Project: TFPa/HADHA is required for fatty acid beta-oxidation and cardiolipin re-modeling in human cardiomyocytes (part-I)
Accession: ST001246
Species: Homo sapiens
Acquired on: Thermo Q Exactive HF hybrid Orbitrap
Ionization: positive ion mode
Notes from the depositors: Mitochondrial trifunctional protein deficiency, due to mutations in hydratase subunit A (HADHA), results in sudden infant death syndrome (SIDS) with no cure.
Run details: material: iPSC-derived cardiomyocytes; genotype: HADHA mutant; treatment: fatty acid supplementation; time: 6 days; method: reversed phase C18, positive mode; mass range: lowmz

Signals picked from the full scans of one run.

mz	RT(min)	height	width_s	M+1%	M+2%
196.1795	0.18	1.7e5	13	-	-
129.1021	0.19	3.2e5	2	-	-
196.1610	0.25	1.6e5	5	-	-
196.1795	0.36	1.6e5	21	-	-
200.0736	0.37	4.1e5	3	-	-
198.1765	0.37	2.7e5	17	18	-
196.1611	0.37	1.6e5	5	-	-
147.0763	0.38	1.6e6	1	6	-
269.0878	0.38	1.4e6	1	-	-
130.0498	0.38	1.1e6	3	-	-
132.0767	0.38	9.9e5	1	-	-
169.0582	0.38	9.7e5	1	-	-
236.1674	0.38	7.9e5	2	-	-
132.0654	0.38	4.8e5	2	-	-
211.1934	0.38	3.7e5	2	-	-
371.2403	0.38	3.2e5	1	-	-
258.1099	0.38	1.4e6	2	6	-
219.0264	0.38	1.2e6	1	-	-
280.0918	0.38	9.0e5	1	-	-
191.0401	0.38	3.2e5	2	-	-
182.0811	0.39	5.2e5	3	-	-
184.0943	0.39	4.8e5	2	-	-
185.1147	0.39	4.7e5	3	-	-
140.0681	0.39	4.7e5	2	-	-
384.1413	0.39	4.5e5	2	-	-
342.0946	0.39	4.0e5	2	-	-
216.9226	0.39	3.8e5	4	-	-
273.2065	0.39	2.7e5	2	-	-
272.1988	0.39	1.6e5	2	-	-
265.1116	0.40	1.4e6	2	11	-
229.1545	0.40	1.3e6	2	10	-
176.0657	0.40	6.5e5	2	-	-
430.9134	0.40	5.2e5	2	-	-
362.9260	0.40	5.2e5	2	-	-
185.1647	0.40	4.7e5	2	-	-
150.0582	0.40	4.6e5	3	-	-
177.1344	0.40	4.3e5	2	-	-
158.9640	0.40	4.2e5	2	-	-
164.1280	0.40	4.0e5	2	-	-
181.0255	0.40	3.7e5	1	-	-
262.1648	0.40	3.1e5	3	-	-
294.9388	0.40	2.8e5	2	-	-
566.8882	0.40	2.7e5	2	-	-
370.1257	0.40	2.4e5	2	-	-
200.0681	0.40	2.4e5	2	-	-
156.0420	0.40	2.0e5	3	-	-
189.1345	0.40	1.8e5	2	-	-
352.8973	0.40	1.8e5	2	-	-
241.1543	0.40	1.7e5	2	-	-
420.8843	0.40	1.7e5	2	-	-
334.2222	0.40	1.7e5	2	-	-
440.2036	0.40	1.6e5	3	-	-
255.2177	0.40	1.6e5	2	-	-
210.0501	0.40	1.6e5	3	-	-
146.1174	0.40	1.6e5	2	-	-
166.0862	0.40	1.8e6	3	7	-
167.0927	0.40	1.4e6	2	-	-
317.1146	0.40	1.2e6	3	18	5
244.1542	0.40	1.1e6	2	12	-
260.2079	0.40	1.1e6	3	13	-
217.1044	0.40	1.1e6	2	-	-
214.1404	0.40	6.0e5	2	-	-
174.1488	0.40	5.6e5	2	-	-
134.1174	0.40	5.1e5	2	-	-
242.9253	0.40	5.1e5	2	-	-
129.1021	0.40	4.9e5	24	-	-
365.3007	0.40	4.8e5	2	-	-
175.0015	0.40	4.5e5	4	-	-
148.1138	0.40	4.1e5	2	-	-
232.1540	0.40	3.9e5	2	-	-
233.0785	0.40	3.8e5	2	-	-
205.0970	0.40	3.2e5	4	-	-
199.1804	0.40	3.0e5	2	-	-
188.0705	0.40	2.7e5	3	-	-
275.1419	0.40	2.4e5	2	-	-
378.9000	0.40	2.2e5	2	-	-
344.2277	0.40	2.2e5	4	-	-
446.8875	0.40	2.0e5	2	-	-
388.2538	0.40	1.9e5	3	-	-
231.0838	0.40	1.8e5	2	-	-
208.1542	0.40	1.8e5	2	-	-
582.8616	0.40	1.7e5	1	-	-
316.2115	0.40	1.6e5	2	-	-
132.1382	0.41	1.3e6	3	5	-
200.1451	0.41	1.1e6	3	-	-
189.0522	0.41	1.1e6	2	-	-
121.0396	0.41	9.1e5	2	-	-
168.1230	0.41	5.8e5	2	-	-
134.0600	0.41	3.3e5	2	-	-
252.0454	0.41	2.8e5	4	-	-
300.2015	0.41	2.2e5	3	-	-
212.1492	0.41	2.1e5	3	-	-
256.1752	0.41	2.0e5	3	-	-
253.1908	0.42	1.1e6	3	16	-
199.1487	0.42	2.6e5	3	-	-
175.1188	0.43	5.6e5	4	-	-
200.0738	0.43	4.4e5	3	-	-
190.1437	0.43	2.4e5	2	-	-
201.1596	0.44	1.3e6	3	11	-
362.2535	0.44	8.9e5	2	-	-
157.0834	0.44	5.8e5	2	-	-
223.1414	0.44	5.7e5	3	-	-
267.2064	0.44	4.6e5	2	-	-
265.1909	0.44	4.1e5	2	-	-
318.2272	0.44	3.1e5	2	-	-
155.1542	0.44	2.7e5	2	-	-
340.2117	0.44	2.4e5	3	-	-
210.0891	0.44	2.3e5	2	-	-
188.1279	0.44	2.2e5	2	-	-
342.2273	0.44	2.2e5	2	-	-
196.1551	0.44	1.9e5	3	-	-
142.1226	0.44	1.6e5	2	-	-
335.1057	0.44	8.4e5	2	-	-
281.2222	0.44	7.7e5	2	-	-
217.1908	0.44	6.1e5	2	-	-
279.2065	0.44	5.6e5	2	-	-
184.1331	0.44	5.0e5	2	-	-
180.1019	0.44	4.9e5	2	-	-
155.1065	0.44	4.8e5	2	-	-
566.3085	0.44	3.9e5	2	-	-
241.1909	0.44	3.8e5	2	-	-
203.1388	0.44	3.8e5	3	-	-
193.1434	0.44	3.6e5	2	12	-
183.1015	0.44	3.4e5	2	-	-
221.2012	0.44	3.4e5	2	-	-
160.0425	0.44	3.0e5	3	-	-
216.0654	0.44	3.0e5	2	-	-
219.1126	0.44	2.9e5	2	-	-
260.1853	0.44	2.6e5	2	-	-
144.1746	0.44	2.1e5	3	-	-
326.2324	0.44	2.1e5	2	-	-
167.1066	0.44	1.9e5	4	-	-
225.1095	0.44	1.9e5	2	-	-
215.1250	0.44	1.9e5	2	-	-
198.1488	0.45	1.1e6	2	-	-
217.1544	0.45	8.8e5	2	7	-
160.0756	0.45	8.2e5	2	-	-
186.1487	0.45	7.8e5	2	-	-
183.1492	0.45	7.3e5	2	-	-
293.2222	0.45	5.9e5	2	-	-
216.1592	0.45	5.9e5	2	-	-
138.1277	0.45	3.5e5	2	-	-
291.1013	0.45	2.5e5	2	-	-
170.1538	0.45	2.2e5	2	-	-
208.1322	0.45	1.9e5	3	-	-
169.1223	0.45	1.7e5	2	-	-
237.1698	0.45	1.7e5	2	-	-
231.2065	0.45	1.7e5	2	-	-
235.0979	0.45	1.6e5	2	-	-
210.1488	0.45	1.5e5	1	-	-
295.2378	0.46	6.3e5	2	-	-
200.0699	0.46	3.9e5	2	18	-
288.2167	0.46	3.0e5	2	-	-
332.2429	0.46	2.9e5	2	-	-
242.1750	0.46	2.9e5	2	-	-
165.0479	0.46	2.5e5	1	-	-
221.1646	0.46	1.9e5	2	-	-
182.1903	0.46	1.9e5	2	-	-
212.1646	0.47	1.8e6	2	12	-
230.1750	0.47	1.6e6	2	13	-
275.2328	0.47	6.7e5	2	-	-
386.1894	0.47	6.3e5	2	19	-
235.2168	0.47	6.1e5	2	-	-
325.2202	0.47	5.9e5	11	-	-
251.1852	0.47	5.3e5	2	-	-
151.0352	0.47	2.1e5	7	-	-
234.1334	0.47	1.7e5	2	-	-
352.2469	0.47	1.6e5	9	-	-
144.9821	0.48	6.7e5	26	-	-
200.1644	0.48	4.4e5	2	-	-
217.1068	0.48	3.3e5	2	-	-
346.2585	0.48	1.5e5	5	-	-
309.2534	0.48	1.2e6	2	20	-
311.1463	0.48	8.2e5	3	15	-
209.2011	0.48	7.3e5	2	-	-
216.1955	0.48	6.9e5	2	-	-
306.1908	0.48	5.6e5	2	13	-
233.0784	0.48	4.3e5	2	-	-
334.2222	0.48	3.9e5	3	-	-
149.0597	0.48	3.5e5	2	-	-
283.1901	0.48	2.6e5	2	-	-
238.1777	0.48	2.5e5	2	-	-
271.1536	0.48	2.5e5	2	-	-
232.1541	0.48	2.2e5	2	-	-
266.1725	0.49	1.9e6	2	12	-
229.1409	0.49	6.0e5	2	-	-
131.1066	0.49	5.7e5	2	-	-
288.2280	0.49	2.7e5	1	-	-
180.1745	0.49	2.4e5	1	-	-
183.0916	0.49	2.4e5	2	-	-
189.1484	0.49	2.2e5	2	-	-
222.1697	0.49	2.0e5	3	-	-
180.1593	0.50	1.5e6	2	7	-
154.1225	0.50	1.5e6	2	-	-
208.1905	0.50	7.0e5	2	-	-
185.1147	0.50	6.3e5	2	-	-
214.1794	0.50	3.9e5	2	-	-
196.1590	0.50	1.8e5	9	-	-
357.2538	0.50	1.7e5	2	-	-
236.1620	0.50	1.5e5	2	-	-
